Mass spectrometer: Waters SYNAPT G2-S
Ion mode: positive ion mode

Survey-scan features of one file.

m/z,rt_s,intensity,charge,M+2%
267.099,756,2.3e2,-,-
126.077,756,2.2e2,-,-
510.781,756,2.0e2,-,-
155.117,756,1.9e2,-,-
199.181,759,1.3e3,-,-
289.069,759,9.3e2,-,-
381.110,759,8.5e2,-,-
136.112,759,7.7e2,-,-
167.118,759,4.9e2,-,-
457.267,759,3.9e2,-,-
286.952,759,3.4e2,-,-
376.258,759,3.4e2,-,-
768.756,759,2.9e2,-,-
378.124,759,2.8e2,-,-
150.091,759,2.5e2,-,-
126.112,759,2.3e2,-,-
620.753,759,2.0e2,-,-
273.167,764,2.0e3,1,-
215.089,764,5.9e2,-,-
240.005,764,5.5e2,-,-
130.065,764,5.3e2,-,-
845.693,764,5.0e2,-,-
245.116,764,4.5e2,-,-
166.134,764,3.8e2,-,-
587.249,764,3.3e2,-,-
352.102,764,3.3e2,-,-
181.109,764,3.1e2,-,-
577.249,764,3.0e2,-,-
366.137,764,2.9e2,-,-
221.073,764,2.4e2,-,-
205.133,764,2.4e2,-,-
411.862,764,2.0e2,-,-
171.150,768,1.6e3,-,-
257.136,768,1.2e3,-,-
176.118,768,6.0e2,-,-
175.133,768,5.4e2,-,-
139.098,768,5.0e2,-,-
277.104,768,4.7e2,-,-
593.218,768,4.3e2,-,-
573.222,768,3.7e2,-,-
287.146,768,2.8e2,-,-
274.098,768,2.8e2,-,-
725.298,768,2.6e2,-,-
317.049,768,2.6e2,-,-
104.071,768,2.4e2,-,-
160.096,768,2.1e2,-,-
465.175,771,5.0e2,-,-
385.291,771,4.6e2,-,-
415.153,771,4.5e2,-,-
205.109,771,2.8e2,-,-
377.208,771,2.8e2,-,-
179.129,771,2.6e2,-,-
495.822,771,2.6e2,-,-
116.053,771,2.1e2,-,-
164.144,771,1.8e2,-,-
279.093,776,1.9e3,1,-
483.178,776,8.4e2,-,-
149.108,776,5.7e2,-,-
139.087,776,4.3e2,-,-
350.256,776,3.6e2,-,-
121.076,776,3.2e2,-,-
257.098,776,3.2e2,-,-
356.191,776,3.0e2,-,-
214.111,776,2.3e2,-,-
353.080,776,2.2e2,-,-
109.076,779,8.3e2,-,-
215.090,779,5.3e2,-,-
220.111,779,4.9e2,-,-
178.134,779,4.7e2,-,-
681.270,779,3.7e2,-,-
259.118,779,3.1e2,-,-
302.081,779,2.7e2,-,-
137.108,784,1.0e3,-,-
150.103,784,9.7e2,-,-
188.118,784,5.0e2,-,-
166.110,784,5.0e2,-,-
153.102,784,4.3e2,-,-
135.092,784,4.2e2,-,-
606.780,784,3.8e2,-,-
400.217,784,3.6e2,-,-
414.212,784,3.1e2,-,-
125.083,787,2.6e3,-,-
162.103,787,1.2e3,-,-
449.198,787,4.9e2,-,-
168.113,787,4.9e2,-,-
139.099,787,4.8e2,-,-
505.166,787,3.9e2,-,-
229.106,787,3.7e2,-,-
204.124,787,3.7e2,-,-
192.114,787,3.4e2,-,-
818.778,792,1.4e3,-,-
107.060,792,8.9e2,-,-
191.130,792,5.1e2,-,-
123.941,792,4.9e2,-,-
414.268,792,4.9e2,-,-
318.124,792,4.8e2,-,-
182.129,792,3.4e2,-,-
164.081,792,3.3e2,-,-
756.730,792,2.7e2,-,-
313.234,792,2.0e2,-,-
